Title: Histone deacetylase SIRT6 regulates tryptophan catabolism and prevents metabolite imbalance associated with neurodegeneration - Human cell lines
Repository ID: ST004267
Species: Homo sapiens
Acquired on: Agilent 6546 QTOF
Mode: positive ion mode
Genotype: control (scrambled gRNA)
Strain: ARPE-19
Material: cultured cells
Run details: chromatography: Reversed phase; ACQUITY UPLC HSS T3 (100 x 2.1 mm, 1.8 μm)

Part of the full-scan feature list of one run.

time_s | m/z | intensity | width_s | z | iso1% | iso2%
490 | 932.645 | 4.8e4 | 18 | 1 | 37 | 67
490 | 991.875 | 3.6e4 | 15 | - | - | -
490 | 881.558 | 3.5e4 | 20 | - | - | -
490 | 951.901 | 2.6e4 | 33 | - | - | -
490 | 992.001 | 2.0e4 | 11 | - | - | -
492 | 294.113 | 1.2e5 | 4 | 1 | 18 | -
492 | 805.995 | 5.6e4 | 28 | - | - | -
492 | 910.602 | 4.7e4 | 30 | - | - | -
492 | 997.372 | 4.0e4 | 26 | - | - | -
492 | 911.906 | 2.5e4 | 29 | - | - | -
492 | 805.571 | 2.3e4 | 29 | 2 | 134 | -
492 | 806.880 | 1.8e4 | 21 | - | - | -
492 | 749.067 | 1.7e4 | 18 | - | - | -
493 | 838.155 | 7.1e4 | 30 | - | - | -
493 | 952.220 | 6.6e4 | 25 | - | - | -
493 | 838.793 | 3.8e4 | 25 | 1 | 64 | -
493 | 838.954 | 3.6e4 | 29 | - | - | -
493 | 997.277 | 3.0e4 | 24 | 3 | 109 | -
493 | 997.658 | 2.7e4 | 25 | - | - | -
493 | 994.247 | 2.2e4 | 16 | - | - | -
493 | 806.494 | 2.0e4 | 21 | - | - | -
493 | 874.574 | 2.0e4 | 28 | - | - | -
493 | 749.138 | 1.9e4 | 20 | - | - | -
493 | 698.530 | 1.9e4 | 24 | - | - | -
493 | 954.173 | 1.9e4 | 25 | - | - | -
493 | 722.721 | 1.9e4 | 30 | - | - | -
493 | 776.292 | 1.9e4 | 24 | - | - | -
493 | 911.168 | 1.8e4 | 20 | - | - | -
493 | 749.102 | 1.7e4 | 23 | - | - | -
495 | 838.075 | 9.0e4 | 30 | 1 | 28 | -
495 | 775.996 | 7.7e4 | 33 | 1 | 18 | -
495 | 952.175 | 6.9e4 | 29 | - | - | -
495 | 748.425 | 5.3e4 | 28 | - | - | -
495 | 952.265 | 5.3e4 | 28 | - | - | -
495 | 748.461 | 4.9e4 | 24 | - | - | -
495 | 748.210 | 4.8e4 | 21 | 1 | 28 | -
495 | 952.308 | 4.8e4 | 35 | 1 | 50 | -
495 | 873.744 | 4.1e4 | 30 | 1 | 65 | -
495 | 997.324 | 4.0e4 | 29 | 1 | 45 | -
495 | 952.357 | 3.9e4 | 31 | 1 | 55 | -
495 | 722.514 | 3.8e4 | 26 | - | - | -
495 | 776.218 | 3.8e4 | 30 | - | - | -
495 | 837.795 | 3.7e4 | 28 | - | - | -
495 | 911.818 | 3.7e4 | 26 | 1 | 47 | -
495 | 722.652 | 3.2e4 | 25 | - | - | -
495 | 748.532 | 3.1e4 | 28 | 2 | 49 | -
495 | 838.713 | 2.9e4 | 30 | 1 | 76 | 59
495 | 910.514 | 2.7e4 | 20 | - | - | -
495 | 997.230 | 2.5e4 | 26 | 3 | 161 | -
495 | 776.921 | 2.2e4 | 24 | - | - | -
495 | 776.736 | 2.2e4 | 28 | - | - | -
495 | 806.841 | 2.1e4 | 24 | - | - | -
495 | 838.673 | 2.1e4 | 21 | - | - | -
495 | 807.493 | 1.9e4 | 18 | - | - | -
495 | 875.533 | 1.9e4 | 16 | - | - | -
495 | 722.410 | 1.8e4 | 26 | - | - | -
495 | 807.570 | 1.8e4 | 20 | - | - | -
495 | 838.395 | 1.6e4 | 16 | - | - | -
496 | 837.994 | 1.0e5 | 30 | 1 | 30 | -
496 | 872.952 | 8.8e4 | 25 | 1 | 29 | -
496 | 837.914 | 8.7e4 | 30 | - | - | -
496 | 776.033 | 8.5e4 | 28 | 1 | 18 | -
496 | 805.918 | 8.1e4 | 26 | 1 | 16 | -
496 | 837.874 | 8.1e4 | 26 | - | - | -
496 | 872.786 | 8.1e4 | 26 | 1 | 54 | -
496 | 910.689 | 7.3e4 | 31 | 1 | 46 | 30
496 | 748.318 | 6.9e4 | 28 | - | - | -
496 | 837.834 | 6.2e4 | 25 | 1 | 70 | 36
496 | 775.885 | 6.1e4 | 33 | 1 | 44 | -
496 | 952.038 | 5.5e4 | 31 | 1 | 47 | -
496 | 873.078 | 5.2e4 | 29 | 1 | 30 | -
496 | 951.992 | 4.7e4 | 30 | 1 | 50 | -
496 | 838.235 | 4.3e4 | 29 | - | - | -
496 | 997.468 | 4.2e4 | 30 | 1 | 56 | 33
496 | 806.034 | 4.2e4 | 30 | 2 | 63 | -
496 | 873.826 | 4.0e4 | 30 | 1 | 52 | -
496 | 872.660 | 3.8e4 | 24 | 3 | 188 | -
496 | 806.648 | 3.6e4 | 29 | - | - | -
496 | 951.946 | 3.6e4 | 25 | 2 | 71 | -
496 | 873.161 | 3.4e4 | 28 | 2 | 103 | -
496 | 776.255 | 2.8e4 | 25 | - | - | -
496 | 776.847 | 2.7e4 | 26 | - | - | -
496 | 722.445 | 2.7e4 | 25 | - | - | -
496 | 838.754 | 2.5e4 | 30 | 1 | 83 | -
496 | 872.619 | 2.5e4 | 25 | 2 | 164 | -
496 | 997.705 | 2.3e4 | 23 | - | - | -
496 | 874.616 | 2.3e4 | 33 | 1 | 66 | -
496 | 698.496 | 2.3e4 | 28 | - | - | -
496 | 873.202 | 2.2e4 | 28 | 2 | 160 | -
496 | 873.244 | 2.1e4 | 16 | - | - | -
496 | 839.874 | 2.1e4 | 23 | - | - | -
496 | 873.993 | 2.1e4 | 28 | 2 | 79 | -
496 | 998.371 | 2.1e4 | 23 | 1 | 67 | -
496 | 997.181 | 2.0e4 | 26 | 3 | 238 | -
496 | 997.752 | 1.9e4 | 26 | 1 | 75 | -
496 | 839.673 | 1.9e4 | 28 | - | - | -
496 | 874.867 | 1.8e4 | 21 | - | - | -
496 | 698.464 | 1.7e4 | 19 | - | - | -
497 | 805.803 | 1.0e5 | 28 | 1 | 25 | -
497 | 837.954 | 9.4e4 | 30 | - | - | -
497 | 805.764 | 9.2e4 | 26 | 1 | 34 | -
497 | 910.776 | 8.7e4 | 28 | 1 | 42 | 23
497 | 910.732 | 8.6e4 | 28 | 1 | 49 | 26
497 | 952.129 | 7.9e4 | 25 | 1 | 42 | 24
497 | 776.107 | 7.3e4 | 26 | - | - | -
497 | 952.083 | 6.3e4 | 30 | 1 | 46 | 26
497 | 910.645 | 6.1e4 | 28 | 1 | 50 | 34
497 | 748.282 | 6.1e4 | 29 | - | - | -
497 | 872.702 | 6.0e4 | 25 | 3 | 115 | -
497 | 748.353 | 5.8e4 | 31 | - | - | -
497 | 910.950 | 5.7e4 | 31 | 1 | 37 | -
497 | 748.389 | 5.7e4 | 26 | - | - | -
497 | 748.246 | 5.1e4 | 34 | 1 | 26 | -
497 | 997.421 | 4.8e4 | 25 | 1 | 47 | -
497 | 911.037 | 3.7e4 | 25 | - | - | -
497 | 805.610 | 3.6e4 | 34 | 2 | 67 | -
497 | 910.558 | 3.3e4 | 25 | 1 | 66 | 56
497 | 775.810 | 3.2e4 | 29 | 3 | 166 | -
497 | 911.601 | 2.9e4 | 30 | 1 | 70 | -
497 | 911.081 | 2.7e4 | 26 | - | - | -
497 | 722.687 | 2.5e4 | 26 | - | - | -
497 | 748.139 | 2.3e4 | 33 | - | - | -
497 | 837.755 | 2.3e4 | 24 | - | - | -
497 | 998.511 | 2.2e4 | 31 | - | - | -
497 | 839.155 | 2.2e4 | 18 | - | - | -
497 | 807.456 | 2.1e4 | 21 | - | - | -
497 | 840.591 | 2.0e4 | 5 | - | - | -
497 | 998.610 | 2.0e4 | 34 | - | - | -
497 | 911.123 | 2.0e4 | 26 | - | - | -
497 | 911.993 | 1.9e4 | 28 | - | - | -
497 | 952.493 | 1.8e4 | 23 | 2 | 129 | -
497 | 722.756 | 1.7e4 | 24 | - | - | -
497 | 952.854 | 1.6e4 | 20 | 2 | 133 | -
498 | 838.034 | 1.0e5 | 28 | 1 | 32 | -
498 | 805.880 | 9.2e4 | 30 | - | - | -
498 | 872.910 | 8.7e4 | 30 | 1 | 42 | -
498 | 910.819 | 8.4e4 | 31 | - | - | -
498 | 775.959 | 8.0e4 | 28 | 1 | 29 | -
498 | 910.863 | 7.9e4 | 29 | 1 | 38 | 19
498 | 775.922 | 7.8e4 | 26 | - | - | -
498 | 805.726 | 7.7e4 | 33 | 1 | 42 | -
498 | 838.115 | 7.7e4 | 29 | 1 | 27 | -
498 | 805.687 | 7.6e4 | 29 | 1 | 49 | -
498 | 805.957 | 6.4e4 | 28 | - | - | -
498 | 722.583 | 4.0e4 | 25 | - | - | -
498 | 722.549 | 3.9e4 | 26 | - | - | -
498 | 748.175 | 3.6e4 | 25 | 1 | 43 | -
498 | 748.496 | 3.3e4 | 28 | - | - | -
498 | 838.275 | 3.2e4 | 29 | - | - | -
498 | 722.480 | 3.2e4 | 26 | - | - | -
498 | 953.265 | 3.0e4 | 25 | - | - | -
498 | 806.571 | 3.0e4 | 26 | - | - | -
498 | 953.219 | 2.7e4 | 25 | - | - | -
498 | 776.773 | 2.6e4 | 25 | - | - | -
498 | 186.112 | 2.6e4 | 5 | - | - | -
498 | 748.568 | 2.1e4 | 28 | - | - | -
498 | 776.699 | 2.1e4 | 25 | - | - | -
498 | 838.355 | 2.0e4 | 25 | - | - | -
498 | 698.564 | 1.8e4 | 15 | - | - | -
498 | 837.713 | 1.8e4 | 13 | - | - | -
498 | 875.657 | 1.7e4 | 15 | - | - | -
498 | 807.417 | 1.6e4 | 25 | - | - | -
500 | 805.841 | 1.0e5 | 29 | - | - | -
500 | 872.827 | 8.6e4 | 28 | - | - | -
500 | 872.869 | 8.4e4 | 31 | 1 | 45 | -
500 | 776.070 | 7.4e4 | 29 | - | - | -
500 | 910.907 | 6.9e4 | 28 | - | - | -
500 | 872.744 | 6.5e4 | 31 | - | - | -
500 | 805.649 | 5.9e4 | 25 | - | - | -
500 | 838.195 | 5.4e4 | 29 | - | - | -
500 | 265.137 | 5.0e4 | 5 | - | - | -
500 | 775.848 | 4.5e4 | 31 | 3 | 115 | -
500 | 838.914 | 4.3e4 | 25 | 1 | 37 | -
500 | 838.874 | 3.9e4 | 33 | - | - | -
500 | 722.618 | 3.2e4 | 26 | - | - | -
500 | 953.174 | 3.0e4 | 28 | - | - | -
500 | 998.562 | 2.6e4 | 26 | - | - | -
500 | 838.315 | 2.5e4 | 25 | - | - | -
500 | 776.810 | 2.5e4 | 33 | - | - | -
500 | 806.149 | 2.2e4 | 25 | - | - | -
500 | 953.313 | 2.1e4 | 13 | - | - | -
500 | 998.659 | 2.1e4 | 20 | - | - | -
500 | 873.576 | 1.7e4 | 25 | 3 | 209 | -
500 | 952.947 | 1.7e4 | 29 | - | - | -
500 | 911.513 | 1.7e4 | 20 | - | - | -
500 | 954.037 | 1.6e4 | 30 | - | - | -
500 | 840.672 | 1.6e4 | 14 | - | - | -
500 | 875.574 | 1.6e4 | 23 | - | - | -
500 | 839.634 | 1.6e4 | 24 | - | - | -
501 | 664.170 | 9.5e4 | 5 | - | - | -
501 | 160.042 | 8.4e4 | 5 | - | - | -
501 | 483.153 | 6.1e4 | 5 | - | - | -
501 | 910.994 | 4.4e4 | 28 | - | - | -
501 | 874.700 | 2.6e4 | 25 | - | - | -
501 | 374.170 | 2.0e4 | 10 | - | - | -
501 | 396.153 | 1.7e4 | 11 | - | - | -
501 | 807.532 | 1.7e4 | 28 | - | - | -
502 | 272.185 | 6.9e4 | 6 | - | - | -
502 | 280.960 | 1.7e4 | 124 | - | - | -
503 | 165.088 | 4.5e4 | 5 | - | - | -
503 | 96.922 | 2.1e4 | 60 | - | - | -
505 | 116.107 | 8.0e4 | 4 | - | - | -
505 | 185.115 | 2.8e4 | 14 | - | - | -
505 | 198.862 | 1.8e4 | 26 | - | - | -
507 | 273.167 | 1.1e5 | 9 | 1 | 15 | -
507 | 481.174 | 7.6e4 | 5 | - | - | -
507 | 82.945 | 5.2e4 | 35 | - | - | -
507 | 217.154 | 4.9e4 | 5 | - | - | -
507 | 121.974 | 2.6e4 | 58 | - | - | -
507 | 140.903 | 2.6e4 | 30 | - | - | -
507 | 151.035 | 1.6e4 | 56 | - | - | -
508 | 227.125 | 1.8e4 | 9 | - | - | -
508 | 172.956 | 1.6e4 | 64 | - | - | -
510 | 515.168 | 9.2e4 | 10 | 1 | 29 | -
510 | 138.906 | 3.7e4 | 30 | - | - | -
510 | 173.078 | 1.6e4 | 50 | - | - | -
511 | 80.948 | 1.4e5 | 35 | - | - | -
511 | 208.096 | 4.9e4 | 5 | - | - | -
511 | 167.012 | 2.5e4 | 135 | - | - | -
511 | 196.865 | 1.9e4 | 26 | - | - | -
512 | 122.060 | 7.1e4 | 5 | - | - | -
512 | 162.112 | 3.1e4 | 179 | - | - | -
512 | 156.042 | 2.0e4 | 28 | - | - | -
512 | 202.143 | 1.9e4 | 10 | - | - | -
513 | 221.114 | 5.7e4 | 5 | - | - | -
513 | 137.059 | 3.2e4 | 5 | - | - | -
513 | 138.054 | 2.2e4 | 8 | - | - | -
513 | 223.093 | 1.7e4 | 8 | - | - | -
515 | 172.042 | 6.9e4 | 6 | - | - | -
516 | 353.090 | 8.9e4 | 5 | 1 | 18 | -
516 | 229.141 | 8.6e4 | 15 | - | - | -
516 | 448.186 | 5.0e4 | 6 | - | - | -
516 | 655.200 | 4.7e4 | 5 | - | - | -
516 | 361.082 | 2.5e4 | 5 | - | - | -
517 | 399.026 | 1.4e5 | 5 | 1 | 23 | -
517 | 260.089 | 9.2e4 | 5 | - | - | -
517 | 285.130 | 3.9e4 | 6 | - | - | -
517 | 456.985 | 3.1e4 | 5 | - | - | -
517 | 319.071 | 2.4e4 | 6 | - | - | -
517 | 393.018 | 2.2e4 | 5 | - | - | -
517 | 430.200 | 2.1e4 | 5 | - | - | -
517 | 417.037 | 1.8e4 | 5 | - | - | -
517 | 852.156 | 1.6e4 | 5 | - | - | -
518 | 352.132 | 1.1e5 | 6 | - | - | -
518 | 464.237 | 4.8e4 | 5 | - | - | -
518 | 224.125 | 3.8e4 | 6 | - | - | -
518 | 241.104 | 3.6e4 | 5 | - | - | -
518 | 887.663 | 1.8e4 | 6 | - | - | -
518 | 819.345 | 1.6e4 | 8 | - | - | -
520 | 661.234 | 1.3e5 | 5 | 1 | 43 | -
520 | 751.135 | 2.8e4 | 6 | - | - | -
521 | 357.087 | 1.3e5 | 5 | - | - | -
521 | 749.188 | 7.6e4 | 6 | 1 | 37 | -
521 | 160.042 | 7.5e4 | 6 | - | - | -
521 | 419.061 | 6.3e4 | 5 | - | - | -
521 | 771.169 | 4.7e4 | 6 | - | - | -
521 | 353.380 | 3.3e4 | 5 | - | - | -
521 | 477.020 | 2.7e4 | 6 | - | - | -
521 | 258.110 | 2.7e4 | 18 | - | - | -
521 | 793.151 | 2.6e4 | 6 | - | - | -
521 | 913.021 | 2.5e4 | 8 | 1 | 42 | -
521 | 413.054 | 2.3e4 | 6 | - | - | -
521 | 210.112 | 2.0e4 | 5 | - | - | -
521 | 216.548 | 1.8e4 | 6 | - | - | -
522 | 362.253 | 7.4e4 | 6 | - | - | -
522 | 255.120 | 2.0e4 | 5 | - | - | -
522 | 269.135 | 1.8e4 | 14 | - | - | -
522 | 329.153 | 1.7e4 | 8 | - | - | -
523 | 455.038 | 3.6e4 | 6 | - | - | -
523 | 398.172 | 2.7e4 | 8 | - | - | -
523 | 205.083 | 2.6e4 | 5 | - | - | -
523 | 207.099 | 2.1e4 | 18 | - | - | -
523 | 263.125 | 1.8e4 | 5 | - | - | -
525 | 410.137 | 2.8e4 | 5 | - | - | -
525 | 933.000 | 2.0e4 | 68 | - | - | -
526 | 274.201 | 1.4e5 | 5 | - | - | -
526 | 193.083 | 7.5e4 | 5 | - | - | -
526 | 267.156 | 4.5e4 | 6 | - | - | -
526 | 171.101 | 2.8e4 | 13 | - | - | -
526 | 243.120 | 1.6e4 | 6 | - | - | -
527 | 277.118 | 7.3e4 | 5 | - | - | -
527 | 332.242 | 5.7e4 | 5 | - | - | -
527 | 142.122 | 4.8e4 | 5 | - | - | -
528 | 273.167 | 3.0e4 | 9 | - | - | -
528 | 251.125 | 2.2e4 | 11 | - | - | -
530 | 299.109 | 8.4e4 | 8 | 1 | 13 | -
530 | 206.081 | 5.4e4 | 5 | - | - | -
530 | 873.243 | 2.2e4 | 10 | - | - | -
531 | 295.111 | 2.0e4 | 26 | - | - | -
531 | 832.736 | 1.8e4 | 8 | - | - | -
532 | 174.185 | 1.1e5 | 5 | - | - | -
532 | 942.200 | 2.0e4 | 10 | 2 | 68 | -
532 | 942.059 | 1.8e4 | 14 | - | - | -
532 | 832.776 | 1.8e4 | 8 | - | - | -
532 | 778.514 | 1.7e4 | 9 | - | - | -
532 | 873.130 | 1.6e4 | 20 | - | - | -
533 | 287.232 | 8.1e4 | 5 | - | - | -
533 | 318.227 | 2.5e4 | 9 | - | - | -
533 | 795.748 | 2.2e4 | 15 | - | - | -
533 | 267.120 | 1.9e4 | 8 | - | - | -
533 | 309.167 | 1.8e4 | 14 | - | - | -
533 | 942.128 | 1.7e4 | 13 | - | - | -
533 | 873.089 | 1.7e4 | 15 | - | - | -
533 | 900.713 | 1.6e4 | 10 | - | - | -
535 | 339.100 | 1.3e5 | 5 | - | - | -
535 | 239.089 | 1.2e5 | 5 | - | - | -
535 | 149.045 | 5.4e4 | 5 | - | - | -
535 | 138.906 | 3.4e4 | 38 | - | - | -
535 | 942.274 | 1.6e4 | 11 | - | - | -
536 | 274.201 | 4.0e4 | 6 | - | - | -
537 | 262.237 | 5.2e4 | 5 | - | - | -
537 | 206.190 | 4.1e4 | 5 | - | - | -
537 | 223.093 | 2.6e4 | 6 | - | - | -
537 | 942.158 | 2.1e4 | 14 | - | - | -
537 | 987.066 | 2.0e4 | 29 | - | - | -
538 | 942.109 | 2.3e4 | 34 | - | - | -
538 | 852.542 | 1.9e4 | 11 | - | - | -
540 | 89.059 | 1.0e5 | 5 | - | - | -
540 | 208.190 | 7.9e4 | 5 | - | - | -
540 | 234.206 | 7.3e4 | 5 | - | - | -
541 | 379.069 | 1.2e5 | 5 | - | - | -
541 | 176.070 | 1.0e5 | 5 | - | - | -
541 | 373.061 | 8.5e4 | 5 | - | - | -
541 | 330.227 | 4.7e4 | 9 | - | - | -
541 | 986.448 | 1.7e4 | 29 | - | - | -
542 | 986.067 | 3.3e4 | 31 | - | - | -
542 | 211.094 | 3.1e4 | 5 | - | - | -
542 | 941.565 | 2.7e4 | 31 | - | - | -
542 | 942.347 | 1.9e4 | 10 | - | - | -
542 | 987.255 | 1.8e4 | 28 | - | - | -
543 | 171.101 | 4.7e4 | 5 | - | - | -
543 | 941.246 | 3.3e4 | 31 | - | - | -
543 | 900.366 | 2.7e4 | 33 | - | - | -
543 | 900.583 | 2.5e4 | 34 | - | - | -
543 | 813.858 | 2.4e4 | 16 | - | - | -
543 | 985.972 | 2.4e4 | 35 | 3 | 128 | -
543 | 832.723 | 2.3e4 | 11 | - | - | -
543 | 863.060 | 2.1e4 | 40 | - | - | -
543 | 994.578 | 1.9e4 | 24 | - | - | -
543 | 895.012 | 1.9e4 | 14 | - | - | -
545 | 257.135 | 8.7e4 | 9 | - | - | -
545 | 986.115 | 3.6e4 | 34 | 1 | 48 | -
545 | 986.163 | 3.5e4 | 31 | 1 | 47 | -
545 | 941.291 | 3.5e4 | 31 | 1 | 81 | 57
545 | 873.322 | 2.4e4 | 43 | - | - | -
545 | 941.157 | 2.3e4 | 39 | 2 | 72 | -
545 | 986.401 | 1.9e4 | 41 | 1 | 60 | -
545 | 761.925 | 1.9e4 | 11 | - | - | -
545 | 942.612 | 1.9e4 | 25 | - | - | -
545 | 900.714 | 1.8e4 | 29 | - | - | -
545 | 778.405 | 1.8e4 | 30 | - | - | -
545 | 873.762 | 1.7e4 | 24 | - | - | -
545 | 942.663 | 1.6e4 | 19 | - | - | -
546 | 941.383 | 3.9e4 | 33 | 1 | 64 | 49
546 | 986.020 | 3.2e4 | 33 | 1 | 48 | -
546 | 900.541 | 3.0e4 | 31 | - | - | -
546 | 941.520 | 2.8e4 | 34 | 1 | 66 | -
546 | 941.201 | 2.8e4 | 31 | - | - | -
546 | 900.453 | 2.6e4 | 36 | - | - | -
546 | 852.474 | 2.6e4 | 33 | - | - | -
546 | 986.354 | 2.5e4 | 29 | 1 | 71 | -
546 | 895.168 | 2.4e4 | 19 | - | - | -
546 | 873.743 | 2.3e4 | 35 | - | - | -
546 | 942.335 | 2.2e4 | 38 | - | - | -
546 | 967.615 | 2.1e4 | 33 | - | - | -
546 | 942.072 | 2.1e4 | 14 | 2 | 74 | -
546 | 900.323 | 2.1e4 | 38 | - | - | -
546 | 832.812 | 2.0e4 | 38 | - | - | -
546 | 813.915 | 2.0e4 | 49 | - | - | -
546 | 985.923 | 2.0e4 | 43 | 3 | 156 | -
546 | 900.671 | 2.0e4 | 34 | - | - | -
546 | 795.821 | 2.0e4 | 24 | - | - | -
546 | 918.072 | 2.0e4 | 44 | - | - | -
546 | 778.542 | 1.8e4 | 26 | - | - | -
546 | 994.936 | 1.7e4 | 10 | - | - | -
546 | 832.851 | 1.6e4 | 26 | - | - | -
547 | 988.588 | 5.9e4 | 10 | 1 | 20 | -
547 | 988.470 | 4.6e4 | 10 | - | - | -
547 | 199.144 | 4.2e4 | 5 | - | - | -
547 | 331.208 | 3.6e4 | 9 | - | - | -
547 | 989.881 | 3.5e4 | 10 | - | - | -
547 | 900.410 | 3.2e4 | 29 | - | - | -
547 | 933.723 | 3.2e4 | 9 | - | - | -
547 | 933.611 | 3.0e4 | 10 | 3 | 86 | -
547 | 988.351 | 2.8e4 | 11 | - | - | -
547 | 933.666 | 2.8e4 | 9 | - | - | -
547 | 852.556 | 2.7e4 | 18 | - | - | -
547 | 832.742 | 2.7e4 | 21 | - | - | -
547 | 316.284 | 2.7e4 | 11 | - | - | -
547 | 873.907 | 2.4e4 | 50 | - | - | -
547 | 942.246 | 2.3e4 | 34 | 1 | 70 | -
547 | 934.002 | 2.3e4 | 10 | - | - | -
547 | 994.526 | 2.2e4 | 5 | - | - | -
547 | 795.838 | 2.2e4 | 15 | - | - | -
547 | 967.553 | 2.0e4 | 28 | - | - | -
547 | 933.553 | 2.0e4 | 10 | 3 | 141 | -
547 | 935.110 | 2.0e4 | 8 | - | - | -
547 | 918.092 | 2.0e4 | 26 | - | - | -
547 | 994.481 | 2.0e4 | 15 | - | - | -
547 | 862.976 | 1.9e4 | 45 | - | - | -
